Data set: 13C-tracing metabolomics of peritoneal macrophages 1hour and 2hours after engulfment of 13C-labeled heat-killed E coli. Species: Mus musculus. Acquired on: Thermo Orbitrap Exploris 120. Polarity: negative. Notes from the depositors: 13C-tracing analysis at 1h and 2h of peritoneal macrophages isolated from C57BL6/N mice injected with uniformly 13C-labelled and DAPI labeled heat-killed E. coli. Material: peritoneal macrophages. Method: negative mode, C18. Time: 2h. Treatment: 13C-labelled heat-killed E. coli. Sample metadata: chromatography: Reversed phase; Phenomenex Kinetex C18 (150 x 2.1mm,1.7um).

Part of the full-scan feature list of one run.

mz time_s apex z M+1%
353.200 119 2.7e6 1 15
145.963 119 1.7e6 - -
332.174 119 1.2e6 2 41
325.184 119 4.2e7 1 19
277.145 119 1.2e6 1 18
421.227 119 8.3e5 1 18
377.299 119 7.7e5 - -
509.289 119 3.1e6 1 25
293.180 119 2.5e6 - -
397.227 119 1.3e6 1 19
227.165 119 7.3e5 - -
229.181 120 7.0e5 1 15
136.892 120 2.1e6 - -
339.200 121 3.1e7 1 20
351.073 121 2.0e6 1 12
143.108 121 1.6e6 1 10
365.088 121 2.6e6 1 13
599.320 121 1.9e6 1 25
337.206 121 1.4e6 1 14
524.300 121 1.2e6 1 30
473.283 121 1.7e6 1 33
136.892 122 2.0e6 - -
239.060 122 6.1e6 1 8
223.028 122 2.5e6 1 5
417.211 122 1.8e6 1 26
240.059 122 9.1e5 - -
381.232 122 8.2e5 - -
116.929 124 6.1e6 - -
243.197 124 1.8e6 1 14
239.129 124 1.5e6 1 12
285.207 125 7.8e5 1 23
134.895 125 6.1e6 - -
134.895 126 6.0e6 - -
357.123 126 1.3e6 1 14
463.328 126 1.2e6 1 26
157.123 126 1.4e7 1 10
365.164 126 5.7e6 1 12
487.419 126 3.3e6 1 33
429.180 126 1.5e6 1 20
473.218 127 1.8e7 1 27
459.203 127 7.4e6 1 26
419.151 127 6.6e6 1 13
449.174 127 3.0e6 1 35
761.581 127 1.2e6 - -
389.273 127 1.1e6 - -
446.171 127 1.0e6 1 24
747.566 127 8.3e5 1 53
255.197 127 2.6e6 1 18
454.274 127 1.1e6 - -
371.138 127 8.9e5 1 16
211.134 127 3.9e6 1 12
389.326 127 1.0e6 - -
443.196 127 7.3e5 - -
313.239 128 1.2e6 1 22
383.175 128 1.0e6 - -
257.212 128 7.6e5 - -
171.139 129 2.2e6 - -
145.963 129 1.8e6 - -
126.965 129 7.4e5 - -
269.212 129 7.0e5 - -
315.254 130 1.2e7 1 22
257.176 130 2.0e7 1 15
587.471 130 4.5e6 1 35
563.381 130 1.7e6 1 33
428.874 130 7.9e5 - -
465.306 130 2.0e6 1 29
347.262 130 9.7e5 - -
351.203 131 2.9e7 1 12
171.139 131 1.0e7 - -
136.892 131 3.5e6 - -
202.079 131 3.5e6 - -
403.289 131 2.0e6 - -
352.202 131 1.5e6 - -
313.079 131 3.0e6 - -
171.139 131 1.6e7 1 10
501.435 131 4.6e6 1 32
477.344 132 1.7e6 1 26
473.385 132 2.6e6 - -
203.082 132 8.1e5 - -
375.294 132 8.9e7 1 21
411.170 132 4.4e6 - -
520.394 132 3.7e6 1 21
451.291 132 1.1e6 1 26
611.402 132 1.1e6 - -
579.358 132 9.8e5 1 40
391.289 132 8.2e5 - -
450.297 132 7.9e5 - -
366.164 132 7.7e5 - -
687.579 132 7.3e5 - -
283.264 132 9.4e5 1 27
141.017 132 9.0e5 - -
271.228 133 4.9e6 1 18
389.309 133 2.7e8 1 24
365.218 133 4.1e7 1 13
305.197 133 3.7e7 1 12
519.391 133 1.1e7 - -
425.185 133 5.7e6 1 19
534.409 133 5.5e6 - -
449.294 133 3.4e6 - -
361.278 133 3.2e6 1 22
417.341 133 1.4e6 - -
327.254 133 1.3e6 1 26
617.482 133 8.6e5 - -
420.154 133 7.8e5 - -
469.283 133 7.2e5 - -
865.502 133 9.1e6 1 57
202.079 133 3.8e6 - -
468.290 133 2.7e6 1 20
306.197 133 2.3e6 - -
313.238 133 9.6e5 1 19
405.304 133 8.1e5 - -
392.318 133 7.9e5 - -
116.929 134 1.2e7 - -
453.271 134 5.8e6 - -
470.261 134 1.6e6 - -
269.212 134 1.3e6 - -
474.388 134 7.9e5 - -
533.406 134 1.7e7 - -
467.287 134 1.3e7 - -
841.502 134 1.1e7 1 48
391.315 134 6.6e6 - -
136.892 134 4.2e6 - -
593.373 134 1.4e6 - -
604.462 134 1.4e6 1 28
701.594 134 1.1e6 1 55
767.543 134 9.1e5 - -
367.223 134 8.4e5 - -
97.328 134 8.3e5 - -
762.585 134 7.1e5 1 36
653.358 134 7.1e5 - -
791.487 135 1.8e6 1 49
255.233 135 1.2e6 1 22
392.309 135 2.1e6 1 16
389.296 135 1.7e6 - -
158.939 135 1.3e6 - -
535.403 135 9.5e5 1 48
117.929 136 2.9e6 - -
817.503 136 2.3e7 1 52
134.895 136 1.3e7 - -
834.529 136 1.8e6 - -
786.529 136 1.8e6 1 50
90.834 136 9.3e5 - -
116.929 136 2.9e7 - -
867.518 136 7.6e6 1 52
407.266 136 2.9e6 - -
618.477 136 1.9e6 1 35
838.561 136 1.4e6 - -
767.487 136 8.8e5 1 53
389.331 136 6.9e5 - -
843.518 137 4.9e6 1 52
185.155 137 2.3e6 - -
515.450 137 1.0e6 1 28
535.413 137 8.8e5 - -
136.892 137 3.7e6 - -
297.244 137 1.0e6 - -
574.451 137 8.4e5 1 29
812.544 137 7.4e5 - -
793.503 137 1.0e7 1 53
114.934 137 1.5e6 - -
789.548 137 1.2e6 - -
437.128 137 6.8e5 1 24
743.487 138 1.6e6 1 43
116.929 138 3.6e7 - -
329.288 138 1.2e6 1 23
822.559 138 7.4e5 - -
766.539 138 1.6e6 - -
397.254 138 8.6e5 - -
869.534 139 1.2e7 1 53
473.349 139 8.9e5 - -
117.929 139 3.9e6 - -
881.518 139 1.7e6 1 59
769.503 139 1.1e7 1 48
788.545 139 2.4e6 - -
165.041 139 1.2e6 - -
839.564 139 7.9e5 - -
446.243 140 1.6e6 - -
907.534 140 8.7e5 1 51
379.244 140 7.2e5 - -
136.892 140 4.3e6 - -
91.058 140 2.0e6 - -
588.467 140 1.1e6 1 39
344.175 141 1.2e6 - -
819.518 141 7.9e7 1 51
91.170 141 1.8e6 - -
367.269 141 7.6e5 - -
117.929 141 4.8e6 - -
857.518 141 1.8e7 1 52
871.549 141 2.4e6 1 53
277.184 141 7.2e5 - -
845.534 142 5.7e6 1 57
158.939 142 2.4e6 - -
341.174 142 2.8e7 1 11
883.534 142 2.4e7 1 50
810.529 142 3.4e6 1 50
311.169 142 2.6e6 1 19
769.503 142 2.5e6 1 44
205.160 142 1.7e6 1 23
401.141 142 1.5e6 - -
265.148 142 1.3e6 - -
339.200 142 1.1e6 1 28
98.171 142 9.4e5 - -
297.153 142 8.6e5 - -
429.214 142 6.9e5 1 21
199.170 142 1.6e6 - -
136.892 143 3.5e6 - -
299.259 143 1.2e6 1 18
116.927 143 8.5e5 - -
199.170 143 3.3e6 1 17
529.466 143 2.4e6 1 41
112.986 143 1.1e6 - -
505.375 143 7.5e5 1 24
795.518 143 3.1e7 1 48
88.391 143 1.4e6 - -
271.228 144 8.4e5 - -
871.549 144 2.0e6 1 56
821.534 144 1.4e7 1 47
833.518 144 2.1e6 - -
745.503 144 5.6e6 1 50
859.534 144 5.1e6 1 47
342.173 144 1.4e6 - -
83.025 144 6.9e5 - -
769.503 145 1.4e6 1 49
436.283 145 2.0e6 1 20
847.549 145 1.5e6 1 48
85.724 145 7.1e5 - -
117.929 146 5.1e6 - -
771.518 146 6.1e7 1 45
85.725 146 3.1e6 - -
158.939 146 2.9e6 - -
85.836 146 1.2e6 - -
843.539 146 1.1e6 1 47
871.534 146 7.7e5 1 49
821.534 147 1.8e7 1 51
869.555 147 4.4e6 1 48
117.929 147 4.1e6 - -
873.565 148 1.4e6 1 57
367.268 148 9.8e5 - -
136.892 148 4.8e6 - -
116.929 148 3.6e7 - -
909.550 148 1.9e6 1 57
797.534 149 6.8e6 1 48
135.895 149 1.7e6 1 10
515.282 149 8.6e5 1 31
443.242 149 2.1e7 1 19
367.269 149 1.4e6 - -
462.299 149 9.1e5 1 29
116.929 149 4.0e7 - -
441.263 149 3.0e6 1 24
445.239 150 8.2e6 - -
912.569 150 8.5e5 - -
769.503 150 2.0e6 1 35
114.934 150 1.8e6 - -
117.929 151 4.5e6 - -
413.246 151 1.3e6 1 37
795.518 151 7.8e5 1 49
823.550 152 1.6e7 1 50
98.394 152 7.9e5 - -
776.576 152 7.5e5 1 34
98.506 152 9.2e5 - -
114.934 152 2.1e6 - -
885.549 152 8.5e7 1 51
117.929 152 5.0e6 - -
98.395 152 4.3e6 - -
98.507 152 1.9e6 - -
719.487 152 7.8e5 1 37
325.184 153 2.0e6 - -
485.271 153 1.7e6 - -
367.270 153 1.4e6 - -
911.565 153 2.0e6 1 46
145.963 153 1.9e6 - -
248.080 153 8.2e5 - -
158.939 154 3.7e6 - -
389.246 154 8.1e5 1 19
116.929 154 4.2e7 - -
327.233 154 5.1e6 1 22
835.534 154 2.6e6 1 52
363.210 154 1.5e6 1 20
530.302 154 7.9e5 - -
134.895 155 1.5e7 - -
136.892 155 6.2e6 - -
745.503 155 1.5e6 1 62
747.518 155 5.4e6 1 47
114.934 155 2.3e6 - -
771.518 156 2.4e6 1 41
85.949 156 1.0e6 - -
136.892 156 5.5e6 - -
158.939 156 3.9e6 - -
116.929 157 4.2e7 - -
773.533 157 5.2e7 1 45
85.949 157 2.6e6 - -
86.060 157 1.0e6 - -
861.550 157 7.1e6 1 53
897.586 157 1.0e6 1 50
871.570 157 7.5e5 - -
135.895 157 2.3e6 - -
132.900 157 9.9e5 - -
117.929 158 5.2e6 - -
227.202 158 2.7e6 - -
227.202 159 5.4e6 1 15
557.497 159 2.4e6 1 40
799.550 159 3.3e6 1 54
134.895 159 2.0e7 - -
633.529 159 2.2e6 1 41
303.233 160 1.2e7 1 21
135.895 160 2.0e6 - -
339.210 160 1.9e6 1 27
536.381 160 1.1e6 - -
487.268 160 7.5e5 - -
365.265 160 9.9e7 1 19
760.513 160 7.0e5 1 44
117.929 161 4.8e6 - -
887.566 161 2.8e6 1 47
369.268 161 7.0e5 - -
329.249 161 2.1e6 1 24
253.217 161 1.6e6 1 22
134.895 162 2.0e7 - -
367.269 163 1.3e6 - -
441.278 163 8.5e5 1 28
393.296 163 8.5e5 - -
480.310 164 2.1e6 1 22
114.934 164 2.3e6 - -
145.963 164 2.1e6 - -
116.929 164 4.2e7 - -
367.269 164 1.5e6 - -
117.929 164 4.9e6 - -
118.927 164 1.4e6 - -
135.895 165 2.4e6 - -
365.249 165 9.0e5 1 28
116.929 165 4.1e7 - -
279.233 165 5.1e6 1 21
609.529 165 1.2e6 1 47
367.262 166 3.6e7 1 19
132.900 166 1.0e6 - -
136.892 166 6.2e6 - -
158.939 166 3.8e6 - -
365.280 166 7.1e5 - -
134.895 167 1.9e7 - -
913.581 167 3.1e6 1 56
134.895 168 1.9e7 - -
158.939 168 3.8e6 - -
135.895 168 2.3e6 - -
391.262 168 1.9e6 1 18
367.269 168 1.7e6 - -
737.537 168 1.3e6 - -
844.563 168 8.9e5 1 47
116.929 168 4.1e7 - -
367.269 169 1.4e6 - -
116.929 169 3.9e7 - -
241.217 169 1.3e6 1 17
132.900 169 1.1e6 - -
365.249 169 9.0e5 1 13
311.296 169 8.2e5 1 27
797.534 170 1.3e6 1 50
305.249 170 1.1e6 1 21
365.249 171 7.2e5 1 18
134.895 171 1.7e7 - -
117.929 172 4.9e6 - -
116.929 172 4.0e7 - -
134.895 172 2.0e7 - -
114.934 172 2.2e6 - -
132.900 172 1.0e6 - -
117.929 172 4.9e6 - -
721.503 172 1.8e6 - -
135.895 173 2.4e6 - -
747.518 174 8.0e6 1 43
464.315 174 6.8e5 - -
367.269 174 1.4e6 - -
114.934 175 1.8e6 - -
773.534 175 1.6e6 1 46
134.895 175 2.0e7 - -
331.264 176 2.0e6 1 28
284.290 176 7.0e5 - -
117.929 176 4.7e6 - -
367.242 176 1.1e6 1 23
116.929 177 3.7e7 - -
367.269 177 1.3e6 - -
116.929 178 4.2e7 - -
114.934 178 2.3e6 - -
134.895 179 1.9e7 - -
134.895 179 2.1e7 - -
863.565 179 1.6e6 - -
572.482 179 9.3e5 - -
775.550 180 1.4e6 1 48
367.269 180 1.4e6 - -
365.250 180 7.4e5 1 16
801.565 180 7.5e5 1 37
116.929 181 4.0e7 - -
255.233 182 6.2e7 1 18
116.929 182 4.0e7 - -
134.895 182 3.2e7 - -
136.892 182 1.1e7 - -
585.529 182 1.0e7 1 42
135.895 182 3.5e6 1 6
132.900 182 1.7e6 - -
291.210 182 1.5e6 1 13
351.221 182 2.6e6 1 19
511.473 182 1.2e6 1 35
729.626 182 8.3e5 1 51
722.513 183 2.5e6 - -
512.362 184 6.1e6 - -
